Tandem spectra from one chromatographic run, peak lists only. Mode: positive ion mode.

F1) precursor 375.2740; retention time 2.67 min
116.0704, 41 / 158.1137, 87 / 160.1028, 41 / 174.1714, 44 / 216.9791, 59 / 228.8717, 50 / 282.9082, 53 / 294.0417, 57 / 296.2141, 100 / 296.8938, 49 / 317.1801, 42 / 318.0630, 53 / 322.9854, 49 / 331.9895, 44 / 332.9690, 42 / 354.1892, 48 / 356.8940, 51 / 357.1909, 45

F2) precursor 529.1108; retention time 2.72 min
140.9607, 8 / 141.0316, 7 / 142.0849, 8 / 193.9320, 7 / 208.0035, 7 / 241.0782, 7 / 275.3099, 8 / 276.0419, 100 / 277.0414, 15 / 278.0500, 8 / 279.1092, 12 / 290.9247, 7 / 294.0641, 11 / 315.8205, 7 / 383.2630, 8 / 396.2158, 7 / 425.1514, 7 / 453.6944, 8

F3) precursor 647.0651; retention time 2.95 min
129.0813, 9 / 149.0870, 9 / 227.0366, 9 / 290.0640, 9 / 333.8374, 10 / 339.2243, 10 / 343.0201, 8 / 347.2039, 9 / 353.9857, 96 / 354.9958, 39 / 355.9843, 100 / 356.9868, 22 / 357.9841, 21 / 427.2059, 10 / 447.2392, 10 / 556.8795, 9 / 583.8896, 11 / 609.3569, 10

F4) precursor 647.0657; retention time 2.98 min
174.1400, 7 / 274.0212, 8 / 275.0392, 8 / 277.7885, 9 / 284.1848, 8 / 312.7315, 9 / 336.7590, 9 / 338.9538, 7 / 340.9597, 8 / 353.9857, 100 / 354.9901, 37 / 355.9841, 87 / 356.9833, 8 / 357.9828, 49 / 358.9888, 9 / 359.0170, 11 / 359.9830, 9 / 645.0413, 14

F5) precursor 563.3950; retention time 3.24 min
105.0147, 8 / 173.0546, 8 / 275.0362, 8 / 278.9865, 7 / 292.1298, 100 / 293.1352, 26 / 294.1030, 10 / 294.2463, 8 / 305.0806, 8 / 382.0024, 8 / 397.0602, 7 / 464.0851, 9 / 465.2859, 9 / 472.4759, 7 / 492.9311, 8 / 521.1243, 8 / 543.1336, 8 / 561.3809, 8

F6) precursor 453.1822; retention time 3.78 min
213.1196, 62 / 245.1082, 95 / 271.1834, 65 / 285.0375, 64 / 307.1070, 70 / 327.9244, 82 / 343.9606, 74 / 370.1168, 76 / 370.3465, 82 / 383.8836, 76 / 406.0508, 62 / 409.8441, 73 / 410.0657, 100 / 425.0132, 67 / 432.2997, 65 / 443.8129, 86 / 450.7300, 88 / 451.3131, 91

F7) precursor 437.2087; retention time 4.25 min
198.9402, 80 / 210.9380, 83 / 274.1563, 92 / 283.2834, 77 / 303.1347, 75 / 307.0161, 73 / 308.9959, 92 / 317.6588, 98 / 331.8629, 70 / 333.0382, 72 / 339.2317, 78 / 360.8591, 95 / 366.8551, 73 / 375.1167, 86 / 390.2044, 81 / 393.6784, 100 / 397.9452, 77 / 401.8441, 72

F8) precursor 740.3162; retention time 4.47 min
163.9065, 10 / 226.9469, 9 / 311.7301, 8 / 316.8867, 9 / 329.1543, 8 / 331.2620, 8 / 347.2043, 8 / 356.0566, 100 / 357.0613, 23 / 358.0533, 72 / 407.2249, 16 / 459.1449, 9 / 565.4150, 9 / 624.2596, 8 / 628.8062, 9 / 645.7311, 9 / 662.6912, 10 / 737.4986, 8

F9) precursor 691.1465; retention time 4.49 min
184.0030, 2 / 235.7675, 2 / 275.0598, 2 / 356.0568, 100 / 357.0609, 22 / 358.0538, 63 / 359.0569, 16 / 360.0556, 18 / 361.0566, 4 / 378.0626, 4 / 651.9943, 2

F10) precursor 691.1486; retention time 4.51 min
356.0574, 100 / 357.0603, 26 / 358.0545, 74 / 359.0566, 13 / 360.0504, 16 / 361.0537, 2

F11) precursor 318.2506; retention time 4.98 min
146.8992, 100 / 158.9597, 65 / 196.1107, 77 / 202.1352, 76 / 209.9482, 68 / 232.9366, 63 / 254.7320, 69 / 296.1405, 79 / 301.2085, 65 / 302.1726, 81 / 316.2529, 82 / 316.3271, 74

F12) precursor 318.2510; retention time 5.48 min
147.9886, 77 / 161.0585, 66 / 171.0064, 86 / 214.8685, 95 / 227.7987, 77 / 234.8640, 66 / 267.1945, 71 / 275.8918, 64 / 277.1490, 63 / 277.2152, 89 / 282.0157, 97 / 285.0441, 75 / 285.1281, 84 / 289.1194, 90 / 290.9491, 74 / 292.1618, 100 / 293.8953, 77 / 313.2525, 66

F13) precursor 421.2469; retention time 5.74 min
140.0838, 72 / 163.0112, 58 / 228.1985, 52 / 231.0232, 56 / 240.8196, 100 / 265.9604, 63 / 299.1715, 57 / 313.2001, 59 / 321.1498, 54 / 323.2256, 53 / 337.1247, 58 / 350.8877, 63 / 360.8595, 62 / 369.0155, 67 / 372.9893, 53 / 376.8917, 57 / 399.2763, 62 / 419.3517, 63

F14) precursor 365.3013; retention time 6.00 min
129.0701, 50 / 195.1257, 43 / 199.9772, 47 / 225.0327, 55 / 226.9438, 56 / 245.8876, 45 / 257.0648, 69 / 272.7846, 47 / 306.2743, 45 / 311.0243, 56 / 317.2054, 49 / 328.8979, 43 / 339.2209, 47 / 346.6705, 56 / 350.0831, 62 / 352.0998, 56 / 362.6833, 78 / 363.1684, 100

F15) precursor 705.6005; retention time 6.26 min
149.0944, 9 / 184.0744, 16 / 191.1059, 7 / 261.0319, 7 / 264.2727, 8 / 275.0831, 8 / 333.2056, 7 / 357.1427, 8 / 364.2814, 100 / 365.2849, 35 / 435.1007, 7 / 460.2795, 8 / 508.1993, 7 / 552.8826, 8 / 599.1318, 8 / 618.4424, 8 / 639.4069, 9 / 703.3624, 8

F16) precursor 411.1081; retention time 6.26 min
195.0285, 77 / 211.9073, 75 / 222.9396, 100 / 263.8718, 57 / 267.8456, 54 / 268.1289, 58 / 275.1524, 63 / 298.8619, 58 / 302.7818, 52 / 343.2079, 54 / 365.1351, 61 / 366.1699, 51 / 386.0776, 54 / 388.7207, 54 / 393.2762, 56 / 408.3434, 57 / 409.2243, 56 / 409.2806, 58

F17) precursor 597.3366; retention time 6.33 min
174.1297, 10 / 291.1438, 7 / 292.1520, 7 / 310.2775, 9 / 320.2636, 8 / 321.2614, 6 / 435.1902, 7 / 464.7893, 7 / 478.2722, 7 / 497.7409, 7 / 509.8647, 7 / 515.8434, 7 / 537.9405, 10 / 539.4003, 9 / 577.7244, 8 / 591.3704, 8 / 595.3798, 100 / 595.4532, 10

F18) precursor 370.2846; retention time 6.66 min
109.1049, 43 / 144.1033, 32 / 147.1137, 35 / 156.1775, 42 / 166.8382, 36 / 176.1568, 37 / 201.0418, 36 / 220.9416, 44 / 288.9231, 38 / 306.2182, 42 / 307.9614, 34 / 321.1859, 32 / 328.1943, 38 / 349.8631, 37 / 352.9623, 41 / 359.2469, 33 / 368.1962, 47 / 368.2553, 100

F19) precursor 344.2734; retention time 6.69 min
135.8632, 52 / 150.0528, 55 / 168.0197, 55 / 176.1013, 57 / 213.2528, 52 / 219.1708, 50 / 242.1268, 65 / 246.0151, 64 / 246.9334, 60 / 256.2595, 100 / 290.7045, 48 / 298.2515, 78 / 298.9645, 51 / 300.2628, 50 / 326.3050, 62 / 327.2286, 96 / 341.2203, 50 / 342.2207, 65

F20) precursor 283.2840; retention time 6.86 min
113.9773, 7 / 128.9593, 7 / 132.8608, 8 / 140.1167, 7 / 144.9931, 7 / 145.1273, 9 / 149.1283, 9 / 150.9365, 9 / 155.0633, 8 / 157.8829, 8 / 163.1482, 7 / 185.1544, 10 / 214.1779, 7 / 240.2672, 100 / 241.2658, 28 / 242.2784, 8 / 247.2432, 9 / 262.0520, 8

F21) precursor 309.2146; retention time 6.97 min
121.8618, 71 / 149.0215, 76 / 156.8821, 70 / 161.0964, 73 / 166.7998, 80 / 179.0549, 97 / 183.1458, 86 / 185.9784, 74 / 214.8745, 93 / 227.1986, 67 / 227.9519, 67 / 229.0707, 66 / 247.9195, 100 / 254.9194, 71 / 285.0241, 66 / 293.2103, 66 / 294.1923, 84 / 307.1488, 70

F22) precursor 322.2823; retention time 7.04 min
107.9671, 75 / 119.0819, 77 / 140.1284, 66 / 158.9747, 100 / 162.1333, 66 / 165.1619, 77 / 190.9298, 75 / 195.1784, 77 / 214.1634, 87 / 215.1399, 63 / 249.1677, 73 / 261.1542, 66 / 262.0778, 80 / 263.8748, 89 / 288.9741, 77 / 303.2336, 61 / 305.2548, 70 / 317.3540, 61

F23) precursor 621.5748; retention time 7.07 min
116.1563, 3 / 198.8506, 4 / 261.8364, 3 / 301.2086, 4 / 314.8110, 3 / 321.1542, 3 / 322.2708, 100 / 322.3354, 4 / 323.2750, 22 / 325.2244, 4 / 426.8855, 4 / 432.8500, 3 / 513.2257, 4 / 580.2949, 4 / 602.2815, 3 / 619.4364, 15 / 619.7094, 4 / 620.0562, 3

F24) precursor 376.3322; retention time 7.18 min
135.0020, 71 / 143.0853, 90 / 166.9667, 89 / 222.9363, 75 / 245.2230, 92 / 252.8776, 70 / 258.9020, 75 / 287.2449, 65 / 291.0712, 68 / 307.0125, 100 / 307.8637, 76 / 308.8908, 67 / 309.1719, 92 / 311.1222, 97 / 314.0522, 79 / 314.9378, 70 / 317.2050, 71 / 337.1534, 68

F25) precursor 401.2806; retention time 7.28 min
124.9980, 68 / 128.0661, 77 / 133.9822, 87 / 153.9899, 69 / 175.9747, 72 / 197.1176, 72 / 204.0687, 80 / 226.9526, 69 / 233.0654, 70 / 236.9173, 100 / 265.9600, 68 / 269.2177, 73 / 276.0635, 72 / 293.2188, 70 / 296.1950, 87 / 396.4344, 68 / 398.2943, 77 / 399.2540, 93

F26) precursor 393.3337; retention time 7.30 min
123.9659, 64 / 195.1228, 63 / 202.2341, 55 / 240.0450, 65 / 241.0200, 75 / 242.8737, 83 / 266.9051, 60 / 292.2910, 56 / 294.9877, 57 / 295.2338, 72 / 299.2021, 60 / 306.1174, 63 / 350.2243, 60 / 352.4281, 62 / 360.3641, 60 / 373.2386, 60 / 374.2925, 100 / 378.4068, 61

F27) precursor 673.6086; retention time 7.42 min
173.0338, 6 / 179.7876, 5 / 184.0725, 8 / 218.2206, 6 / 291.9033, 5 / 293.8883, 5 / 294.9466, 5 / 304.2648, 5 / 343.8347, 5 / 348.0457, 5 / 348.2870, 100 / 348.3679, 5 / 349.2891, 23 / 350.2864, 5 / 376.3853, 7 / 398.9021, 5 / 472.7011, 5 / 522.9338, 5

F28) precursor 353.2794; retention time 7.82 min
117.0692, 28 / 120.0151, 22 / 151.1443, 29 / 165.1619, 22 / 186.8067, 25 / 211.8665, 22 / 226.9526, 24 / 235.1324, 31 / 288.9199, 23 / 303.1900, 26 / 318.1625, 26 / 331.1710, 21 / 338.3466, 100 / 350.2652, 25 / 350.3397, 27 / 350.6861, 32 / 351.3346, 28 / 351.7552, 25

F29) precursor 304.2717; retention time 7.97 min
103.1030, 51 / 109.0321, 45 / 128.9773, 45 / 168.0404, 54 / 190.8774, 55 / 201.0333, 49 / 220.2177, 46 / 241.1125, 50 / 243.2091, 58 / 255.2431, 64 / 262.8575, 59 / 263.1802, 77 / 263.8972, 45 / 275.0430, 100 / 280.9807, 59 / 302.1411, 60 / 302.2034, 47 / 302.2484, 78

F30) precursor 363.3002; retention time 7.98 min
118.0247, 44 / 129.1310, 39 / 162.8382, 37 / 212.1126, 45 / 215.0667, 34 / 226.9046, 49 / 250.0928, 37 / 304.2610, 100 / 305.2632, 45 / 314.9730, 31 / 318.2156, 42 / 320.2231, 45 / 323.0390, 44 / 333.8954, 35 / 360.3186, 34 / 361.1102, 44 / 361.1498, 30 / 361.2509, 31

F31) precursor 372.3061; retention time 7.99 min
105.0820, 46 / 112.9917, 42 / 117.0520, 35 / 120.0107, 47 / 140.9822, 37 / 178.1534, 46 / 185.7774, 35 / 193.1241, 40 / 236.2501, 40 / 264.0233, 35 / 268.2976, 60 / 269.3013, 35 / 283.2444, 39 / 284.2953, 36 / 295.1516, 36 / 304.2575, 100 / 313.1678, 42 / 315.1566, 42

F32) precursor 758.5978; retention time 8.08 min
124.9969, 26 / 129.0654, 9 / 184.0734, 100 / 186.0758, 9 / 217.1051, 8 / 232.2096, 8 / 247.1742, 9 / 254.0557, 8 / 372.1744, 8 / 436.1753, 9 / 445.1376, 8 / 489.7297, 10 / 505.3454, 9 / 587.0567, 8 / 715.9588, 9 / 754.5180, 11 / 755.2976, 9 / 756.5228, 8

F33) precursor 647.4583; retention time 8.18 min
245.0861, 3 / 327.2178, 5 / 343.1935, 100 / 344.1968, 18 / 345.1987, 4 / 361.2037, 25 / 362.2093, 6

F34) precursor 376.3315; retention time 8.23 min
109.1028, 95 / 121.1051, 76 / 137.9770, 67 / 146.9858, 59 / 147.9980, 61 / 167.9914, 61 / 182.0112, 100 / 191.9977, 87 / 200.0219, 76 / 240.0572, 72 / 247.0522, 84 / 262.0646, 73 / 275.1684, 63 / 305.2511, 71 / 307.1902, 61 / 338.8541, 63 / 339.2754, 63 / 339.9170, 67

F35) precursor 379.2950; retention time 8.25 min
158.9771, 13 / 165.9708, 15 / 199.9517, 14 / 202.0587, 18 / 206.0944, 17 / 218.0414, 14 / 232.0764, 15 / 250.0809, 19 / 265.2111, 13 / 267.2139, 13 / 281.0776, 19 / 295.1722, 14 / 323.9803, 13 / 335.1728, 15 / 337.7355, 16 / 339.1840, 15 / 376.3189, 100 / 377.3183, 38

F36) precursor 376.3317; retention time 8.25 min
128.9593, 63 / 166.0118, 62 / 176.1067, 70 / 198.0405, 60 / 204.0716, 72 / 205.0590, 77 / 231.0652, 70 / 265.2564, 79 / 293.1862, 62 / 320.7119, 91 / 332.1674, 100 / 336.7956, 58 / 337.2192, 57 / 358.7419, 56 / 371.0969, 69 / 371.3192, 63 / 374.2149, 59 / 374.2961, 79

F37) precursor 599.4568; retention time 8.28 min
146.1886, 5 / 157.8204, 4 / 172.8351, 4 / 209.1475, 4 / 219.0856, 4 / 303.1970, 4 / 319.1949, 100 / 319.3632, 4 / 320.2002, 13 / 321.1925, 6 / 329.8148, 3 / 337.2049, 78 / 338.2084, 25 / 355.2162, 5 / 417.6826, 3 / 595.3647, 4 / 596.3813, 9 / 597.3575, 3

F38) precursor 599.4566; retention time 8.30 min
166.9951, 4 / 229.9416, 4 / 268.8817, 4 / 300.2285, 4 / 315.2098, 4 / 316.1218, 3 / 316.2420, 4 / 319.1938, 100 / 320.1976, 16 / 321.1974, 3 / 325.2129, 9 / 337.1462, 3 / 337.2045, 91 / 338.2061, 30 / 339.2078, 4 / 355.2170, 12 / 356.2180, 5 / 596.3715, 4

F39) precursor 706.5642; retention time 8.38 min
155.0706, 3 / 184.0720, 16 / 200.0135, 3 / 269.7010, 3 / 305.6788, 3 / 350.2953, 3 / 351.3069, 4 / 355.2159, 3 / 372.0939, 3 / 375.2265, 100 / 375.7351, 3 / 376.2285, 29 / 377.2295, 4 / 378.2982, 5 / 379.3398, 3 / 381.2992, 3 / 670.0340, 3 / 702.4750, 3

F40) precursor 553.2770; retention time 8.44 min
119.0866, 29 / 219.7987, 25 / 226.9496, 28 / 241.1652, 29 / 255.2369, 25 / 264.2724, 25 / 288.9199, 28 / 292.1788, 30 / 293.1794, 31 / 386.7693, 35 / 399.2957, 30 / 417.0403, 25 / 467.1636, 27 / 504.3385, 26 / 516.2087, 25 / 518.2992, 32 / 534.2776, 27 / 551.3502, 100

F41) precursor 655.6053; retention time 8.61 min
187.1304, 2 / 336.2762, 3 / 336.7756, 3 / 337.0196, 2 / 339.2860, 100 / 340.2885, 24 / 341.2947, 4 / 393.0840, 4 / 394.0901, 3 / 526.1803, 2 / 581.2406, 6 / 582.2446, 5 / 637.3034, 17 / 638.3080, 7

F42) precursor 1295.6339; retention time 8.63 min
351.2265, 17 / 352.2301, 8 / 371.1467, 4 / 477.9017, 5 / 604.2111, 5 / 637.2994, 7 / 654.0377, 4 / 659.2070, 5 / 659.2858, 100 / 659.8661, 5 / 660.2875, 41 / 661.2979, 14 / 661.4906, 4 / 680.4617, 4 / 977.4377, 13 / 978.4545, 8 / 985.5110, 5 / 987.5236, 6

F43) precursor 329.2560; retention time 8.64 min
107.0888, 78 / 117.0735, 78 / 133.1613, 100 / 135.1199, 64 / 136.1812, 64 / 139.0776, 63 / 141.0743, 86 / 167.0362, 71 / 170.9960, 68 / 194.1263, 64 / 195.1366, 90 / 206.1630, 66 / 239.0934, 63 / 248.1919, 70 / 256.2964, 67 / 261.1798, 79 / 282.2027, 72 / 307.2741, 75

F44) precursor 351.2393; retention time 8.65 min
131.0873, 25 / 155.0459, 20 / 157.0441, 22 / 191.1443, 21 / 202.1663, 23 / 208.0269, 26 / 223.1653, 22 / 234.2334, 19 / 291.1969, 23 / 307.2219, 20 / 307.2568, 21 / 308.2096, 31 / 308.2682, 23 / 346.6518, 22 / 348.2502, 19 / 349.0711, 23 / 349.1804, 100 / 349.2905, 60

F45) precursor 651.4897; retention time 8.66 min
271.0850, 8 / 329.2225, 8 / 337.0988, 8 / 339.2841, 16 / 345.2101, 100 / 345.3861, 9 / 346.0816, 8 / 346.2096, 47 / 349.2141, 9 / 363.2286, 20 / 364.2284, 12 / 369.2253, 8 / 377.2004, 9 / 525.1840, 9 / 525.2935, 9 / 581.2430, 16 / 637.3013, 13 / 649.4669, 13

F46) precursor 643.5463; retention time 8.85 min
245.1613, 8 / 258.9760, 7 / 273.1660, 8 / 298.0817, 8 / 301.1362, 7 / 301.2112, 100 / 302.1106, 12 / 302.2120, 19 / 303.2166, 10 / 355.0966, 7 / 365.3015, 63 / 366.3048, 20 / 367.3057, 7 / 387.2842, 18 / 389.7452, 7 / 605.4288, 9 / 623.4440, 8 / 641.3940, 10

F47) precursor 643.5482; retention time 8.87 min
300.1911, 3 / 301.2107, 100 / 302.2163, 17 / 303.2252, 3 / 309.1661, 3 / 345.2104, 5 / 365.3018, 75 / 366.3062, 10 / 386.2420, 3 / 387.2821, 13 / 393.7856, 3 / 394.2832, 3 / 513.8619, 4 / 605.4224, 3 / 607.4341, 8 / 640.4107, 3 / 641.4219, 4 / 641.5089, 7

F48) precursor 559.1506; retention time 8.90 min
160.9729, 7 / 194.0408, 5 / 225.0616, 6 / 275.0352, 7 / 280.7014, 5 / 282.2790, 12 / 284.2839, 8 / 301.2108, 100 / 301.7201, 5 / 302.2111, 13 / 303.2173, 6 / 309.2098, 4 / 319.1540, 5 / 359.1497, 4 / 373.0975, 7 / 375.1042, 4 / 407.2549, 4 / 430.7875, 6

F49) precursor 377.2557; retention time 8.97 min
119.0885, 77 / 121.1053, 75 / 122.1035, 70 / 155.0361, 72 / 184.0759, 58 / 197.1150, 87 / 201.9373, 95 / 232.1736, 69 / 284.2924, 100 / 313.1823, 84 / 320.0748, 69 / 323.2362, 55 / 333.1329, 64 / 334.2995, 86 / 341.3018, 56 / 353.9801, 59 / 372.2326, 55

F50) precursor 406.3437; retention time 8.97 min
136.9718, 29 / 163.0340, 27 / 216.0573, 30 / 220.0556, 34 / 221.1726, 31 / 229.0587, 27 / 258.1505, 28 / 293.1763, 27 / 299.0682, 30 / 319.1927, 27 / 320.1033, 27 / 332.1471, 30 / 349.7146, 26 / 360.3222, 100 / 374.0965, 36 / 383.3887, 28 / 403.2454, 29 / 404.3248, 28

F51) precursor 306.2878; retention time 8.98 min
121.1030, 74 / 129.0656, 62 / 157.9604, 61 / 192.0034, 74 / 204.0888, 59 / 247.1620, 78 / 264.9392, 68 / 271.2358, 53 / 276.9769, 49 / 277.0365, 63 / 304.1540, 72 / 304.2980, 100

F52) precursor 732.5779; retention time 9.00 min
136.8647, 9 / 184.0728, 100 / 309.1079, 9 / 372.2305, 14 / 375.2248, 9 / 377.2403, 60 / 378.2426, 15 / 389.2000, 15 / 390.2007, 9 / 391.1445, 10 / 391.1917, 27 / 398.7594, 14 / 401.0431, 10 / 406.2473, 9 / 429.3759, 9 / 564.2893, 10 / 571.4387, 10 / 729.5212, 12

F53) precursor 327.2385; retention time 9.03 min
121.0997, 34 / 149.1356, 35 / 171.1392, 35 / 172.1413, 42 / 200.1713, 49 / 200.2051, 35 / 201.0428, 36 / 239.1459, 35 / 247.2421, 51 / 248.2420, 61 / 249.2494, 37 / 265.2529, 100 / 266.2551, 45 / 284.2663, 55 / 284.2968, 34 / 285.2891, 33 / 286.2831, 33 / 325.1346, 33

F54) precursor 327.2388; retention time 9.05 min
101.0628, 31 / 107.0861, 35 / 115.8647, 28 / 121.1008, 30 / 139.1115, 50 / 149.1333, 29 / 164.1499, 29 / 179.1800, 29 / 191.1442, 31 / 196.1802, 38 / 200.1719, 48 / 210.1961, 68 / 227.1975, 42 / 248.2435, 59 / 265.2505, 60 / 266.2556, 100 / 283.2638, 29 / 284.2664, 56

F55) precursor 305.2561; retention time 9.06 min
113.0615, 83 / 135.1176, 78 / 149.0335, 82 / 158.9709, 70 / 159.9721, 80 / 190.0757, 77 / 200.7684, 82 / 201.2338, 62 / 223.1711, 73 / 258.1375, 87 / 275.0368, 62 / 277.9444, 98 / 284.7922, 100 / 285.0205, 98 / 285.1885, 58 / 303.0965, 62 / 303.1426, 68 / 303.1900, 70

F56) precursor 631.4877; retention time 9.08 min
98.1303, 5 / 180.9687, 5 / 220.1233, 5 / 234.0323, 5 / 287.0933, 6 / 306.2333, 6 / 327.1824, 6 / 327.2246, 100 / 328.2316, 32 / 335.2202, 6 / 351.2241, 11 / 352.2227, 7 / 359.2697, 5 / 480.4146, 6 / 599.0434, 5 / 606.5167, 5 / 617.4229, 8 / 628.3714, 9

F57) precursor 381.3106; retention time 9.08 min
121.0789, 22 / 132.0891, 27 / 140.9852, 22 / 142.9897, 33 / 166.9848, 22 / 185.0117, 51 / 194.8505, 23 / 199.0253, 39 / 200.9928, 22 / 203.0356, 24 / 237.1256, 24 / 251.0712, 24 / 263.1255, 22 / 301.1807, 29 / 338.3340, 42 / 339.1811, 100 / 341.1754, 39 / 357.1895, 58

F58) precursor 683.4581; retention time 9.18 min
109.0322, 8 / 178.1083, 9 / 249.1394, 8 / 287.0562, 8 / 302.2001, 11 / 323.2395, 9 / 327.2259, 100 / 328.2289, 17 / 341.2427, 8 / 362.9179, 9 / 381.2994, 9 / 460.4711, 8 / 471.8107, 8 / 585.2990, 9 / 594.2033, 8 / 613.3513, 9 / 679.5643, 9 / 680.5285, 9

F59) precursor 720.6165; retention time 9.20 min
111.9748, 5 / 125.0004, 8 / 158.9672, 6 / 165.0928, 6 / 167.0954, 4 / 181.1214, 5 / 184.0729, 100 / 185.0752, 16 / 195.0645, 5 / 291.1467, 13 / 292.1497, 5 / 362.1794, 5 / 362.9252, 6 / 367.0839, 5 / 502.2515, 5 / 578.4080, 8 / 665.4079, 4 / 718.5758, 8

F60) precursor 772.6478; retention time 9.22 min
109.1050, 5 / 146.9842, 5 / 183.9868, 5 / 184.0057, 5 / 184.0727, 100 / 185.0733, 13 / 272.1441, 4 / 293.2852, 5 / 337.2675, 11 / 338.2745, 6 / 339.2871, 12 / 445.1381, 4 / 525.4258, 4 / 629.5293, 4 / 753.5553, 4 / 768.5888, 5 / 769.5848, 9 / 770.6046, 19

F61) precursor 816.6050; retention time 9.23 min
125.0003, 10 / 146.9825, 10 / 184.0730, 100 / 185.0741, 10 / 195.0006, 10 / 277.0265, 10 / 381.3008, 12 / 385.2646, 11 / 441.2723, 12 / 455.2715, 27 / 456.2919, 14 / 457.2553, 10 / 459.2724, 11 / 463.2333, 10 / 531.3206, 13 / 637.4761, 12 / 813.6165, 21 / 814.6677, 12

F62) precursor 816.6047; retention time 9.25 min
146.9739, 9 / 184.0713, 100 / 185.0733, 18 / 186.0788, 11 / 259.1199, 10 / 273.0277, 10 / 339.2868, 14 / 455.2734, 13 / 456.2928, 13 / 467.8135, 9 / 522.3476, 9 / 538.1248, 9 / 635.5287, 9 / 769.6141, 10 / 778.5429, 9 / 812.6071, 13 / 813.6753, 9 / 814.5687, 16

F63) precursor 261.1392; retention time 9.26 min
123.0970, 38 / 130.9621, 28 / 131.0021, 61 / 134.9906, 38 / 144.8208, 41 / 149.0118, 29 / 201.9684, 27 / 202.0278, 31 / 208.1382, 90 / 217.1447, 100 / 226.1489, 29 / 228.1412, 33 / 236.9757, 27 / 259.0431, 28 / 259.0815, 70 / 259.1038, 31 / 259.1225, 62 / 259.1544, 27

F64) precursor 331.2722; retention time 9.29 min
123.1146, 73 / 131.9886, 60 / 195.1368, 56 / 203.0471, 63 / 225.7944, 69 / 240.2333, 77 / 242.2170, 62 / 250.8634, 88 / 255.2245, 76 / 256.0388, 78 / 258.8671, 74 / 288.1024, 63 / 306.0585, 62 / 317.2940, 62 / 318.8978, 73 / 329.0892, 100 / 329.1902, 60 / 329.2381, 88

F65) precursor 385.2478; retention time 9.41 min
103.0203, 31 / 118.0857, 27 / 120.0456, 27 / 138.9909, 28 / 147.1162, 32 / 149.1356, 34 / 159.0248, 28 / 171.0168, 31 / 172.0096, 30 / 187.0597, 32 / 232.9836, 31 / 259.8505, 27 / 311.1890, 28 / 315.2253, 59 / 333.7502, 32 / 347.2335, 27 / 367.3430, 28 / 382.3001, 100

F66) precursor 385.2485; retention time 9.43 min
118.0858, 73 / 149.0166, 57 / 162.0852, 55 / 177.1088, 64 / 223.1414, 57 / 226.2519, 74 / 236.9848, 55 / 267.2693, 58 / 270.8296, 58 / 301.3672, 75 / 307.0441, 56 / 309.2093, 60 / 318.9012, 59 / 340.0420, 64 / 370.3501, 57 / 375.6602, 60 / 382.2989, 87 / 383.2700, 100

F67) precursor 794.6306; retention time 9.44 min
146.9835, 17 / 173.0130, 12 / 178.2013, 12 / 184.0722, 100 / 185.0786, 13 / 194.9997, 16 / 303.2455, 10 / 322.8856, 11 / 337.2722, 16 / 457.2203, 12 / 500.3137, 11 / 519.2691, 10 / 523.4711, 12 / 524.4684, 12 / 590.5718, 11 / 651.2426, 11 / 668.4081, 11 / 792.5891, 15

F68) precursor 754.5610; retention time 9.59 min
137.1371, 9 / 146.9818, 29 / 149.1332, 9 / 184.0727, 100 / 221.1310, 11 / 239.2409, 10 / 339.2920, 13 / 356.2631, 9 / 361.2663, 10 / 441.2680, 9 / 549.4724, 10 / 550.4895, 9 / 551.5121, 12 / 552.4938, 10 / 574.5112, 9 / 597.4912, 9 / 643.6542, 9 / 751.3776, 8

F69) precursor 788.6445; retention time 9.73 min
121.1072, 9 / 149.1306, 8 / 184.0734, 100 / 185.0727, 12 / 226.9553, 9 / 231.2737, 8 / 310.1507, 9 / 338.2208, 8 / 346.9070, 11 / 356.2965, 8 / 364.0669, 8 / 514.7855, 9 / 527.8768, 9 / 583.8723, 9 / 665.8484, 8 / 784.5873, 11 / 784.6521, 8 / 785.5756, 19

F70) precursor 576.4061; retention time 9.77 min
210.1183, 56 / 226.9601, 72 / 238.9460, 60 / 275.0400, 52 / 284.2990, 65 / 305.1541, 47 / 328.1766, 54 / 336.1207, 48 / 339.2831, 64 / 341.3421, 57 / 369.3478, 58 / 439.2477, 54 / 441.3308, 62 / 447.2680, 48 / 466.2656, 56 / 573.8982, 100 / 574.3290, 65 / 574.4006, 51

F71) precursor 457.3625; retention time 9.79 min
97.0101, 35 / 140.1048, 45 / 178.0472, 36 / 238.2574, 35 / 240.2656, 54 / 255.2241, 38 / 265.9651, 41 / 272.1406, 38 / 281.2255, 58 / 298.2551, 87 / 299.2521, 48 / 308.3281, 36 / 390.3353, 75 / 440.3221, 94 / 453.7803, 36 / 454.4286, 50 / 454.8061, 44 / 455.2728, 100

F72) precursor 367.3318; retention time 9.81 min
111.1130, 14 / 116.0274, 14 / 139.0023, 16 / 161.1289, 13 / 163.1454, 14 / 165.1616, 14 / 197.0810, 20 / 198.9651, 14 / 214.7748, 14 / 227.0512, 17 / 274.0274, 15 / 308.6736, 14 / 351.3042, 17 / 364.1539, 15 / 364.8187, 14 / 365.1052, 15 / 365.1363, 27 / 365.3018, 100

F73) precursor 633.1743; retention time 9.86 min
158.9647, 68 / 165.0878, 66 / 173.1361, 65 / 210.0607, 71 / 226.9499, 100 / 261.1382, 69 / 274.9213, 66 / 291.2310, 77 / 302.2453, 69 / 342.0078, 70 / 357.0786, 73 / 367.3165, 86 / 430.9115, 69 / 433.3468, 66 / 498.9131, 90 / 532.6606, 66 / 569.3206, 73 / 615.4771, 73

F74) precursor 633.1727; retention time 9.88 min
149.0409, 93 / 194.1181, 97 / 223.0726, 79 / 225.0567, 59 / 231.0865, 62 / 266.7102, 59 / 267.0110, 62 / 297.0802, 84 / 316.3448, 60 / 329.2479, 100 / 356.0735, 89 / 357.0648, 66 / 372.0975, 78 / 373.0969, 69 / 375.0993, 92 / 456.3990, 67 / 477.2629, 68 / 631.6576, 61

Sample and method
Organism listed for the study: Homo sapiens
Acquired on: maXis
Preparation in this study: Samples extracted with ethyl acetate or methanol; analysed by LC-MS/MS on a maXis qTOF instrument.
Study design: Tandem MS dataset of lung samples from cystic fibrosis patients, extracted with ethyl acetate or methanol. The design compares the two extraction solvents across samples.
Clinical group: cystic fibrosis
Extract: ethyl acetate
Dataset: Lung cysticFibrosis tandemMS
